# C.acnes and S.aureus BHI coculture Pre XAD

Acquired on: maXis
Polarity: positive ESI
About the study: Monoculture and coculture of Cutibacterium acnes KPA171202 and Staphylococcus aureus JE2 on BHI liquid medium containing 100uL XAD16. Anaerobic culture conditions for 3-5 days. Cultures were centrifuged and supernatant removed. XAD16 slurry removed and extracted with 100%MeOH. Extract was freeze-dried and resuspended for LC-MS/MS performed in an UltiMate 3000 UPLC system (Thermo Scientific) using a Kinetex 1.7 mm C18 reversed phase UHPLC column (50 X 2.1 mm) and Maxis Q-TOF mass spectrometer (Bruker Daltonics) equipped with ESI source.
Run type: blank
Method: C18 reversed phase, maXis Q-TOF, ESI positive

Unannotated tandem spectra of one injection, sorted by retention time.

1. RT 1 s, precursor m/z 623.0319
269.9376 = 38
287.9469 = 37
289.9427 = 66
331.9540 = 119
351.9594 = 73
353.9546 = 57
373.9648 = 42
393.9706 = 207
395.9671 = 37
413.9764 = 135
415.9715 = 143
455.9877 = 200
457.9833 = 59
475.9930 = 200
477.9892 = 365
478.9879 = 46
540.0056 = 993
541.0076 = 113
558.0156 = 336
559.0189 = 41
623.0307 = 999

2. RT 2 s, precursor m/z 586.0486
291.0081 = 46
347.9630 = 47
351.9657 = 55
393.9697 = 61
413.9627 = 51
455.9844 = 105
475.9970 = 151
495.9758 = 45
558.0157 = 999
559.0018 = 97

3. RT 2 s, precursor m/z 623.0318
269.9362 = 39
287.9475 = 42
289.9434 = 59
290.9268 = 39
291.9391 = 42
329.9576 = 40
331.9534 = 108
351.9600 = 76
353.9565 = 41
373.9631 = 38
393.9707 = 209
413.9760 = 135
415.9743 = 132
455.9875 = 180
457.9824 = 57
475.9937 = 221
477.9894 = 354
478.9884 = 42
540.0059 = 979
541.0091 = 105
558.0165 = 312
623.0313 = 999

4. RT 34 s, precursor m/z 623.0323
269.9369 = 38
287.9472 = 43
289.9437 = 69
290.9280 = 44
291.9389 = 48
329.9583 = 36
331.9535 = 105
333.9481 = 42
351.9598 = 75
353.9535 = 49
373.9631 = 38
393.9704 = 218
395.9660 = 41
413.9766 = 146
415.9720 = 143
455.9862 = 196
457.9840 = 63
475.9935 = 246
477.9882 = 384
478.9850 = 41
540.0054 = 999
541.0082 = 129
558.0162 = 334
559.0153 = 43
623.0304 = 960

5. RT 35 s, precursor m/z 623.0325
125.9920 = 45
269.9366 = 39
287.9472 = 42
289.9435 = 70
290.9280 = 41
291.9388 = 38
331.9543 = 108
333.9469 = 39
351.9612 = 92
353.9575 = 48
373.9640 = 42
393.9706 = 200
395.9686 = 41
411.9790 = 35
413.9767 = 145
415.9733 = 153
455.9875 = 205
457.9822 = 57
475.9946 = 234
477.9896 = 384
478.9862 = 40
540.0074 = 999
541.0101 = 107
558.0175 = 331
559.0215 = 44
623.0327 = 990

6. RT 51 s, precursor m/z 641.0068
199.1376 = 225
230.0297 = 343
248.9864 = 282
361.8697 = 225
460.5366 = 306
525.9426 = 249
568.7189 = 252
602.0143 = 999
603.0362 = 272

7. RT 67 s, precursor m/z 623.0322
125.9913 = 37
269.9371 = 39
287.9478 = 48
289.9438 = 60
291.9391 = 41
311.9484 = 37
329.9568 = 50
331.9534 = 100
333.9507 = 40
351.9600 = 81
353.9545 = 50
373.9651 = 42
393.9704 = 227
395.9682 = 46
413.9773 = 139
415.9730 = 141
455.9870 = 212
457.9844 = 63
475.9931 = 233
477.9899 = 381
478.9881 = 43
540.0069 = 985
541.0079 = 124
558.0161 = 338
559.0197 = 41
623.0320 = 999

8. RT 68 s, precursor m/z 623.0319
125.9923 = 41
287.9482 = 41
289.9424 = 68
290.9281 = 42
291.9374 = 41
329.9581 = 39
331.9536 = 117
351.9595 = 78
353.9562 = 49
373.9637 = 43
393.9707 = 226
395.9678 = 45
413.9763 = 159
415.9732 = 142
455.9872 = 193
457.9836 = 60
475.9940 = 206
477.9894 = 371
478.9865 = 47
540.0066 = 999
541.0082 = 116
558.0170 = 324
559.0182 = 43
623.0328 = 967

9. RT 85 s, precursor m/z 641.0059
602.0259 = 999
641.0062 = 254

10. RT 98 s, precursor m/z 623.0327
289.9455 = 57
331.9548 = 106
351.9597 = 80
353.9559 = 41
393.9709 = 177
395.9671 = 35
413.9778 = 125
415.9742 = 116
455.9896 = 151
457.9814 = 51
475.9941 = 193
477.9897 = 305
478.9848 = 41
540.0068 = 877
541.0090 = 92
558.0173 = 296
623.0314 = 999

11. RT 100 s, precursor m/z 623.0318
289.9435 = 45
290.9272 = 39
331.9534 = 119
351.9604 = 88
373.9619 = 39
393.9703 = 184
413.9775 = 129
415.9732 = 127
455.9874 = 168
457.9832 = 64
475.9929 = 205
477.9902 = 369
478.9883 = 43
540.0073 = 999
541.0100 = 109
558.0175 = 316
623.0329 = 993

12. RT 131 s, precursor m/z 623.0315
269.9371 = 35
287.9471 = 41
289.9439 = 53
291.9391 = 50
331.9541 = 84
351.9590 = 77
353.9550 = 57
373.9642 = 40
393.9726 = 205
413.9782 = 132
415.9738 = 141
455.9876 = 191
457.9854 = 59
475.9942 = 203
477.9902 = 343
478.9880 = 44
540.0062 = 940
541.0085 = 108
558.0176 = 328
559.0208 = 36
623.0319 = 999

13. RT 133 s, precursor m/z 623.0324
289.9432 = 54
331.9528 = 97
351.9610 = 83
353.9567 = 40
373.9652 = 41
393.9713 = 188
413.9783 = 112
415.9736 = 133
455.9879 = 165
457.9847 = 51
475.9944 = 184
477.9902 = 349
540.0073 = 946
541.0095 = 104
558.0182 = 297
559.0226 = 39
623.0331 = 999

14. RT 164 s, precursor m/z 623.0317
289.9431 = 58
291.9394 = 41
331.9532 = 99
351.9606 = 77
353.9568 = 39
373.9634 = 39
393.9702 = 191
395.9661 = 46
413.9772 = 142
415.9722 = 146
455.9877 = 175
457.9852 = 57
475.9934 = 216
477.9893 = 387
478.9865 = 46
540.0063 = 959
541.0091 = 113
558.0169 = 338
559.0195 = 37
623.0325 = 999

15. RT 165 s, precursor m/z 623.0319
287.9467 = 38
289.9427 = 51
291.9380 = 44
331.9536 = 101
351.9586 = 84
393.9706 = 199
395.9655 = 39
413.9761 = 116
415.9730 = 133
455.9881 = 174
457.9845 = 53
475.9931 = 217
477.9885 = 343
478.9886 = 42
540.0051 = 996
541.0072 = 115
558.0147 = 335
623.0316 = 999

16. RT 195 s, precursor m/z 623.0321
287.9459 = 39
289.9424 = 60
331.9540 = 99
351.9584 = 84
353.9533 = 51
393.9688 = 181
395.9646 = 39
413.9788 = 119
415.9724 = 119
455.9874 = 168
457.9839 = 53
475.9934 = 207
477.9890 = 375
478.9861 = 55
540.0065 = 942
541.0086 = 105
558.0166 = 305
623.0323 = 999

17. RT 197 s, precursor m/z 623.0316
287.9482 = 43
289.9457 = 65
290.9287 = 42
331.9552 = 90
351.9608 = 71
353.9572 = 41
393.9723 = 202
395.9673 = 36
413.9774 = 124
415.9738 = 150
455.9893 = 202
457.9837 = 50
475.9960 = 187
477.9917 = 374
478.9904 = 45
540.0078 = 935
541.0099 = 113
558.0190 = 329
623.0324 = 999

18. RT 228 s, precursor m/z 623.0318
125.9913 = 38
269.9377 = 46
287.9471 = 40
289.9449 = 55
290.9278 = 50
291.9389 = 53
331.9541 = 110
333.9503 = 38
351.9604 = 85
353.9577 = 51
373.9659 = 44
393.9716 = 224
395.9681 = 40
413.9773 = 156
415.9728 = 133
455.9882 = 199
457.9856 = 65
475.9948 = 210
477.9915 = 377
478.9897 = 52
540.0084 = 999
541.0101 = 122
558.0183 = 382
559.0218 = 43
623.0333 = 994

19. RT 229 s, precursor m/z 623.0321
125.9936 = 52
269.9389 = 43
287.9498 = 48
289.9451 = 78
290.9313 = 51
291.9391 = 62
309.9521 = 46
329.9618 = 39
331.9554 = 132
333.9516 = 54
349.9673 = 36
351.9632 = 88
353.9573 = 47
373.9665 = 57
391.9742 = 39
393.9729 = 242
395.9689 = 51
413.9777 = 156
415.9755 = 151
455.9893 = 188
457.9861 = 75
475.9952 = 224
477.9892 = 389
478.9940 = 39
540.0057 = 969
541.0110 = 115
558.0165 = 324
559.0190 = 45
623.0320 = 999

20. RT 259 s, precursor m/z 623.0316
125.9916 = 34
269.9372 = 42
287.9476 = 39
289.9448 = 73
291.9397 = 47
331.9536 = 114
333.9496 = 39
351.9597 = 75
353.9539 = 52
373.9622 = 37
393.9702 = 215
395.9649 = 35
413.9757 = 134
415.9726 = 126
455.9882 = 180
457.9829 = 63
475.9932 = 223
477.9893 = 395
478.9887 = 46
540.0059 = 999
541.0096 = 108
558.0165 = 331
559.0177 = 38
623.0320 = 947

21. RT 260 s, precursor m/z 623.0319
125.9915 = 47
204.9745 = 38
269.9375 = 41
287.9475 = 40
289.9429 = 63
291.9396 = 46
331.9546 = 116
333.9511 = 44
351.9586 = 72
353.9548 = 60
373.9667 = 48
393.9719 = 226
395.9673 = 38
413.9778 = 148
415.9724 = 141
416.9594 = 39
455.9888 = 211
457.9831 = 59
475.9944 = 230
477.9907 = 391
478.9863 = 50
540.0070 = 983
541.0076 = 127
558.0162 = 340
623.0330 = 999

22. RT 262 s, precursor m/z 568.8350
118.0880 = 58
129.1026 = 48
147.0710 = 57
186.1316 = 97
188.1207 = 51
210.1630 = 59
213.0773 = 84
214.0897 = 89
217.1080 = 70
226.1163 = 86
229.1434 = 59
230.1102 = 999
231.1151 = 258
243.1292 = 55
339.1995 = 106
349.9887 = 51
362.8311 = 50
409.3003 = 60
424.2743 = 50
468.2221 = 73
469.2539 = 48

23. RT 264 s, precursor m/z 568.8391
120.0834 = 50
129.1081 = 40
185.1683 = 36
198.1196 = 35
200.1738 = 32
213.0889 = 105
214.0875 = 34
226.1190 = 181
230.1136 = 999
231.1194 = 153
243.1353 = 69
244.1263 = 34
284.1213 = 33
329.1759 = 50
339.2060 = 82
468.2461 = 147
469.2484 = 35

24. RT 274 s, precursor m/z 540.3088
98.0583 = 58
101.0722 = 63
119.0868 = 109
141.1045 = 65
146.0906 = 57
155.1187 = 91
187.1048 = 59
195.1148 = 80
200.1386 = 999
215.1382 = 877
216.1508 = 64
226.1277 = 57
228.1315 = 205
230.1131 = 68
231.1212 = 59
308.1915 = 112
309.1210 = 67
309.2023 = 57
316.1860 = 133
325.1788 = 65
355.2009 = 61
365.2164 = 83
375.0416 = 68
385.1354 = 62
391.2375 = 70
409.2382 = 112
410.1350 = 56
422.2357 = 80
426.2684 = 144
427.1581 = 54
464.7447 = 55
481.1685 = 60
492.2829 = 54
493.2784 = 87
494.2810 = 89
537.2991 = 79

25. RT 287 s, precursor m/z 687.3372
157.0952 = 78
168.0886 = 43
184.1021 = 62
188.1055 = 56
195.0699 = 64
211.1431 = 52
212.1007 = 213
213.1012 = 66
217.0821 = 370
229.1548 = 999
230.1535 = 88
240.0957 = 53
242.1505 = 43
249.1086 = 56
289.1217 = 44
301.9659 = 47
326.1714 = 59
332.1668 = 56
343.1933 = 56
344.1989 = 60
423.2238 = 41
440.2526 = 159
441.2589 = 80
454.1915 = 45
458.1931 = 45
484.2194 = 60
500.2015 = 43
514.9673 = 49
534.2183 = 104
540.0170 = 43
566.6624 = 45
601.2562 = 44
619.3154 = 43
622.0287 = 51
647.2911 = 125
648.2947 = 64

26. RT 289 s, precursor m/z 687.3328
122.0597 = 33
141.1036 = 63
167.0828 = 56
182.0834 = 31
183.1459 = 39
185.0888 = 48
207.1078 = 34
212.1028 = 185
217.0833 = 157
229.1546 = 999
230.1159 = 34
230.1582 = 130
244.1344 = 40
288.1160 = 47
339.1644 = 40
343.1942 = 31
419.1938 = 37
440.2458 = 190
441.2539 = 119
451.1059 = 31
516.2105 = 77
534.2323 = 89
554.3399 = 32
601.2511 = 49
602.0522 = 34
629.3002 = 42
647.2994 = 64

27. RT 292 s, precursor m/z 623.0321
269.9376 = 36
287.9486 = 34
289.9431 = 64
290.9276 = 34
291.9386 = 39
331.9529 = 100
333.9510 = 38
349.9651 = 37
351.9637 = 82
353.9546 = 42
393.9715 = 218
395.9644 = 40
413.9760 = 141
415.9723 = 153
455.9872 = 197
457.9825 = 52
475.9928 = 227
477.9888 = 394
478.9896 = 41
540.0059 = 999
541.0082 = 104
558.0173 = 333
559.0223 = 38
623.0315 = 943

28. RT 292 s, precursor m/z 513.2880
167.1175 = 72
171.1479 = 157
181.0933 = 43
197.1341 = 34
199.1448 = 48
209.0930 = 48
217.1312 = 75
227.1033 = 159
230.1125 = 31
233.1655 = 30
245.1142 = 999
246.1211 = 72
314.1846 = 32
341.2071 = 36
342.1805 = 268
343.1830 = 63
358.2081 = 38
359.2120 = 88
375.2419 = 41
425.2084 = 55
427.2746 = 105
428.2735 = 67
453.2150 = 35
455.2674 = 337
456.2701 = 49
472.2865 = 80
473.2915 = 72
486.2718 = 41

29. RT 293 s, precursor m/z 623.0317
269.9347 = 50
287.9476 = 57
289.9428 = 68
290.9276 = 37
291.9378 = 36
309.9513 = 36
329.9584 = 52
331.9532 = 124
333.9481 = 39
351.9590 = 92
353.9550 = 39
393.9703 = 231
395.9665 = 37
411.9794 = 35
413.9784 = 140
415.9717 = 143
455.9862 = 206
457.9857 = 72
475.9933 = 233
477.9886 = 352
478.9854 = 34
540.0056 = 999
541.0092 = 116
558.0156 = 342
559.0191 = 45
623.0302 = 963

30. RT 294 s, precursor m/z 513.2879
102.0562 = 55
103.0509 = 57
120.0809 = 112
136.0687 = 96
148.0598 = 69
155.0810 = 49
171.1458 = 220
181.1030 = 65
195.1145 = 155
197.1262 = 66
199.1456 = 94
204.9648 = 50
209.0879 = 109
217.1366 = 109
227.1055 = 93
229.1172 = 62
243.1572 = 71
245.1130 = 999
246.1195 = 140
283.1273 = 53
299.0663 = 51
342.1739 = 187
343.1824 = 132
353.0888 = 50
356.1466 = 58
358.2141 = 192
359.2161 = 69
360.0935 = 49
375.2382 = 82
386.2007 = 82
427.2716 = 49
428.2899 = 52
455.2664 = 313
456.2812 = 68
472.2903 = 326
473.3092 = 54

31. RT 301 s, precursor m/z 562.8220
118.0841 = 141
120.0796 = 442
171.1487 = 751
198.1229 = 84
199.1068 = 404
199.1457 = 325
200.1143 = 160
203.1062 = 83
217.1376 = 139
227.1009 = 823
228.1041 = 163
229.1144 = 475
233.1649 = 106
242.1528 = 89
245.1317 = 190
261.1581 = 123
298.1339 = 85
306.1507 = 87
326.1734 = 210
327.1744 = 88
338.1617 = 83
342.1808 = 614
344.1820 = 999
345.1760 = 127
350.1733 = 82
358.2212 = 212
359.2104 = 135
427.2644 = 153
453.2151 = 107
455.2151 = 87
455.2615 = 445
456.2686 = 213
472.2958 = 443
473.2980 = 149
555.3357 = 127
556.3331 = 172

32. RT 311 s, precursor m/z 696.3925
136.0784 = 66
158.1381 = 69
195.1130 = 66
197.1273 = 142
200.1396 = 305
201.1404 = 112
217.1358 = 68
228.1328 = 108
229.1605 = 56
233.1247 = 60
244.1332 = 79
245.1128 = 999
246.1243 = 108
255.1726 = 68
296.1988 = 66
314.1750 = 65
316.1982 = 56
328.1393 = 60
342.1839 = 90
352.2256 = 58
384.1716 = 60
413.2675 = 56
427.2688 = 90
440.2587 = 155
442.2589 = 59
455.2614 = 115
466.1658 = 58
467.2765 = 75
541.3037 = 61
583.3267 = 291
584.3370 = 103
620.3459 = 56
622.0358 = 637
638.3734 = 133
639.3476 = 63
682.4053 = 58

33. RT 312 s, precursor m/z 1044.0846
230.1102 = 34
245.1130 = 999
246.1141 = 65
247.1145 = 40
274.0646 = 38
341.1772 = 56
342.1787 = 78
355.1640 = 60
373.1728 = 43
416.1772 = 42
427.2170 = 51
455.2656 = 38
583.3220 = 191
584.3195 = 34
584.3428 = 44
585.3236 = 38
591.6177 = 40
633.3652 = 35
682.3854 = 41
726.2219 = 44
741.2701 = 37
747.6344 = 45
817.7267 = 48
827.4380 = 308
828.4351 = 108
829.4372 = 46
927.5057 = 37
1004.7495 = 46
1033.6143 = 49
1039.4524 = 42

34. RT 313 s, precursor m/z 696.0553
190.0834 = 55
197.1701 = 53
200.1387 = 374
201.1435 = 92
217.1297 = 68
227.1096 = 40
228.1331 = 192
229.1565 = 50
245.1127 = 999
246.1163 = 178
283.1411 = 57
284.1321 = 39
308.1916 = 54
314.1848 = 46
342.1754 = 137
343.1816 = 49
355.1578 = 55
358.2110 = 56
391.2387 = 60
398.8715 = 41
455.2655 = 189
456.2661 = 90
472.2841 = 110
473.2891 = 39
486.2675 = 54
496.2798 = 40
526.3314 = 38
541.2971 = 44
555.3299 = 105
583.3247 = 260
586.2661 = 41
622.0237 = 370
623.0397 = 95
638.3506 = 45
639.3682 = 51
655.1478 = 39

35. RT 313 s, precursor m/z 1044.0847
133.9891 = 62
185.1289 = 48
211.1706 = 53
214.1556 = 42
217.1033 = 46
245.1151 = 999
246.1191 = 222
273.1255 = 45
299.0962 = 44
329.1747 = 65
342.1839 = 55
355.1560 = 42
373.1792 = 90
428.2122 = 75
455.2513 = 75
472.2865 = 61
486.2538 = 77
535.3368 = 55
583.3195 = 200
585.3232 = 47
622.0114 = 43
682.3998 = 54
698.9757 = 46
758.5990 = 44
772.7409 = 53
802.1322 = 42
816.8049 = 44
827.4410 = 360
828.4352 = 223
849.0356 = 76
879.3373 = 44
926.5167 = 46
1032.0535 = 52
1032.5955 = 47
1034.4008 = 47
1035.6569 = 44

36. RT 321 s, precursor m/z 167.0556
96.0823 = 234
103.0526 = 292
107.0878 = 193
120.0777 = 345
124.0896 = 427
133.0135 = 941
134.0148 = 179
148.0831 = 164
149.0462 = 174
151.0245 = 999
152.0224 = 246
153.0177 = 275
167.0533 = 572

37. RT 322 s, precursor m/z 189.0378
118.9655 = 37
133.0126 = 71
142.1437 = 32
149.0459 = 71
151.0233 = 233
151.0846 = 30
162.0551 = 36
167.0560 = 125
169.0347 = 999
170.0393 = 83

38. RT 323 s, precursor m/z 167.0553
95.0213 = 333
103.0544 = 235
110.0934 = 298
115.0076 = 277
120.0799 = 708
121.0937 = 319
125.0938 = 242
148.0800 = 284
149.0500 = 337
151.0247 = 999
167.0551 = 617

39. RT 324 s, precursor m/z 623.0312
125.9915 = 36
269.9374 = 35
289.9429 = 64
291.9378 = 36
331.9526 = 109
351.9581 = 90
353.9547 = 67
373.9641 = 37
393.9697 = 214
395.9651 = 47
413.9741 = 136
415.9703 = 115
455.9852 = 176
457.9812 = 65
475.9926 = 208
477.9889 = 356
540.0051 = 999
541.0080 = 103
558.0160 = 316
559.0168 = 38
623.0306 = 918

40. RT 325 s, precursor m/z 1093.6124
199.1094 = 86
227.1053 = 233
259.0570 = 49
292.1067 = 85
303.1427 = 48
326.1722 = 49
344.1795 = 999
345.1796 = 190
376.1813 = 72
378.1218 = 54
398.1227 = 49
467.2442 = 69
472.2387 = 134
495.1772 = 53
568.1790 = 51
583.3030 = 71
583.3455 = 48
584.3359 = 85
585.3326 = 49
890.0366 = 50
926.4993 = 173
927.4915 = 112
927.5472 = 55
928.5170 = 80
946.0562 = 50
948.1342 = 56
981.1594 = 50
1025.5819 = 91
1092.0422 = 73
